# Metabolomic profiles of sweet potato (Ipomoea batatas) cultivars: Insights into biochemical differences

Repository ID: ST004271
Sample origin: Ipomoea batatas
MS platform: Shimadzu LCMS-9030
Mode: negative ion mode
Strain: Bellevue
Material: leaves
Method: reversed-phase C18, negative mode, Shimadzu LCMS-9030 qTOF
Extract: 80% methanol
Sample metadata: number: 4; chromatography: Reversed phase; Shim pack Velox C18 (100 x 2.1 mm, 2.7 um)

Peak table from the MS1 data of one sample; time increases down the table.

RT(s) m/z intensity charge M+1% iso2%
401 781.3413 9.9e2 - - -
401 823.4345 8.6e2 - - -
401 564.3230 1.5e3 - - -
401 550.4361 1.3e3 - - -
401 797.3181 1.2e3 - - -
401 325.2178 8.2e2 - - -
401 726.3908 2.1e3 - - -
401 559.5581 1.7e3 - - -
401 807.3252 1.2e3 - - -
401 560.5737 8.7e2 - - -
401 793.3781 8.6e2 - - -
401 773.3734 1.3e3 1 57 -
401 559.7101 1.1e3 - - -
402 560.0233 1.7e3 - - -
402 560.1264 1.1e3 - - -
402 559.9182 1.4e3 - - -
402 630.3043 1.3e3 - - -
402 697.3668 1.1e3 - - -
402 559.9856 1.1e3 - - -
402 577.4146 3.1e3 - - -
402 634.2468 1.6e3 - - -
402 648.2627 1.5e3 - - -
402 566.3335 1.2e3 - - -
402 535.3137 2.3e3 1 47 -
402 578.1753 2.3e3 - - -
402 559.8537 1.0e3 - - -
403 560.2624 1.1e3 - - -
403 635.2295 2.1e3 1 35 -
403 559.5701 1.0e3 - - -
403 559.4573 3.2e3 - - -
403 579.1644 2.8e3 - - -
403 580.0982 1.2e3 - - -
403 577.9365 1.3e3 - - -
404 653.3768 1.6e3 - - -
404 689.3540 1.4e3 - - -
404 559.4273 1.2e3 - - -
404 597.2900 1.1e3 - - -
404 579.8816 1.7e3 - - -
404 701.3886 1.2e3 - - -
404 527.2547 8.3e2 - - -
404 577.5207 3.4e3 - - -
404 731.2044 1.9e3 - - -
404 771.3138 8.4e2 - - -
404 134.8943 2.5e3 - - -
404 629.2283 2.0e3 - - -
404 785.3282 1.4e3 - - -
404 594.3910 1.1e3 - - -
405 580.4759 1.8e3 - - -
405 576.2052 1.6e3 - - -
405 580.8687 9.2e2 - - -
405 630.2300 9.0e2 - - -
405 581.5528 8.9e2 - - -
405 786.3310 8.5e2 - - -
405 580.9568 1.2e3 - - -
405 575.0761 9.4e2 - - -
405 581.0930 9.0e2 - - -
405 576.7236 9.0e2 - - -
405 576.2603 8.5e2 - - -
406 577.6073 2.5e3 - - -
406 580.0999 2.1e3 - - -
406 580.5837 1.1e3 - - -
406 578.8518 3.2e3 - - -
406 579.8356 2.2e3 1 49 -
406 579.5094 2.1e3 3 163 -
406 578.3649 3.0e3 - - -
406 574.9432 1.2e3 - - -
406 580.1987 1.1e3 - - -
406 575.1763 9.6e2 - - -
406 579.7057 1.5e3 - - -
406 576.3083 1.2e3 - - -
406 200.8588 9.7e2 - - -
407 580.0626 2.2e3 - - -
407 578.7332 3.3e3 1 38 -
407 579.4751 2.4e3 - - -
407 579.8020 2.0e3 1 50 -
407 579.5763 1.9e3 - - -
407 576.3358 1.1e3 - - -
407 580.4336 2.3e3 - - -
407 580.9753 1.9e3 - - -
407 580.8940 1.3e3 - - -
407 580.0031 2.1e3 - - -
407 580.5120 1.6e3 - - -
407 573.5556 1.2e3 - - -
407 681.1923 1.0e3 - - -
407 679.1963 3.3e3 - - -
407 678.1981 3.1e3 - - -
407 580.9672 1.7e3 - - -
407 574.8543 1.0e3 - - -
407 572.7500 8.7e2 - - -
407 575.2067 8.2e2 - - -
408 578.5340 3.3e3 - - -
408 578.6201 3.2e3 - - -
408 694.2015 1.8e3 - - -
408 574.6709 8.8e2 - - -
408 579.5428 2.2e3 - - -
408 580.1678 1.3e3 - - -
408 576.8587 1.3e3 - - -
408 580.7317 1.2e3 - - -
408 574.9913 1.1e3 - - -
408 581.5885 8.8e2 - - -
408 575.6211 8.3e2 - - -
408 575.6808 8.3e2 - - -
408 579.4418 3.2e3 - - -
408 581.0304 1.6e3 - - -
408 575.5823 1.3e3 - - -
408 581.5122 9.3e2 - - -
408 581.4776 8.5e2 - - -
408 580.0962 2.2e3 - - -
408 594.3916 1.4e3 - - -
408 579.6227 1.2e3 - - -
408 574.6331 1.2e3 - - -
408 662.2630 1.1e3 - - -
408 579.6538 1.0e3 - - -
409 579.9730 2.8e3 - - -
409 581.4459 9.0e2 - - -
409 580.3643 2.2e3 2 46 -
409 579.3590 2.1e3 - - -
409 578.6727 2.0e3 - - -
409 581.0612 1.1e3 - - -
409 576.8342 1.1e3 - - -
409 574.8028 1.0e3 - - -
409 593.4125 3.3e3 - - -
409 578.6463 2.5e3 - - -
409 576.9377 1.4e3 - - -
409 580.5479 1.4e3 - - -
409 574.6126 1.3e3 - - -
409 576.9776 1.1e3 - - -
409 576.0938 1.0e3 - - -
409 136.8914 9.9e2 - - -
409 579.2143 2.6e3 - - -
409 593.3953 1.9e3 - - -
409 577.6070 2.6e3 - - -
409 680.1974 1.1e3 - - -
409 582.2814 1.0e3 - - -
410 553.2984 2.0e3 - - -
410 561.4500 1.5e3 - - -
410 577.0189 2.5e3 - - -
410 579.5946 1.2e3 - - -
410 575.1507 1.0e3 - - -
410 581.0047 1.8e3 - - -
410 580.1368 1.7e3 - - -
410 574.9572 9.4e2 - - -
410 581.9741 9.0e2 - - -
410 348.2548 1.2e3 - - -
411 717.1882 2.0e3 - - -
411 554.3006 8.5e2 - - -
411 580.0314 2.0e3 - - -
411 593.4034 1.8e3 - - -
411 594.0786 1.1e3 - - -
411 732.2063 8.7e2 - - -
411 749.3977 8.2e2 - - -
411 579.1849 3.1e3 - - -
411 713.2450 2.6e3 - - -
411 565.2701 1.2e3 - - -
411 408.2767 8.5e2 - - -
411 661.2621 2.3e3 - - -
411 594.3949 1.4e3 - - -
411 576.3327 1.2e3 - - -
411 719.1952 8.7e2 - - -
411 613.3003 8.5e2 - - -
411 771.3129 1.3e3 - - -
411 691.3519 8.4e2 - - -
412 579.8648 2.7e3 - - -
412 593.3910 1.1e3 - - -
412 561.4620 2.5e3 - - -
412 575.2613 1.1e3 - - -
412 781.2321 9.8e2 - - -
412 309.1744 2.9e3 - - -
412 653.3763 2.6e3 1 40 -
412 574.8960 8.3e2 - - -
412 785.3289 2.5e3 1 46 -
412 718.1930 1.4e3 - - -
413 697.2290 1.2e3 - - -
413 579.8747 2.1e3 - - -
413 689.3541 1.7e3 - - -
413 299.2594 1.3e3 - - -
413 544.2662 1.0e3 - - -
413 576.2028 2.1e3 - - -
413 579.8377 2.5e3 - - -
414 580.9267 1.4e3 1 44 -
414 577.6073 2.3e3 - - -
414 637.2275 1.1e3 - - -
414 629.2279 9.9e2 - - -
414 579.5986 9.3e2 - - -
414 579.9106 3.2e3 - - -
414 576.9502 1.2e3 - - -
414 579.8517 2.6e3 - - -
414 605.2304 9.2e2 - - -
415 579.8786 2.1e3 - - -
415 503.2425 1.8e3 - - -
415 474.3831 1.3e3 - - -
415 811.3431 9.2e2 - - -
415 573.2860 1.1e3 - - -
415 580.6322 8.6e2 3 126 -
415 749.3961 1.1e3 - - -
416 506.3072 1.7e3 - - -
416 575.1917 2.3e3 - - -
416 579.8676 1.7e3 1 41 -
416 615.2490 1.1e3 - - -
416 562.4624 9.5e2 - - -
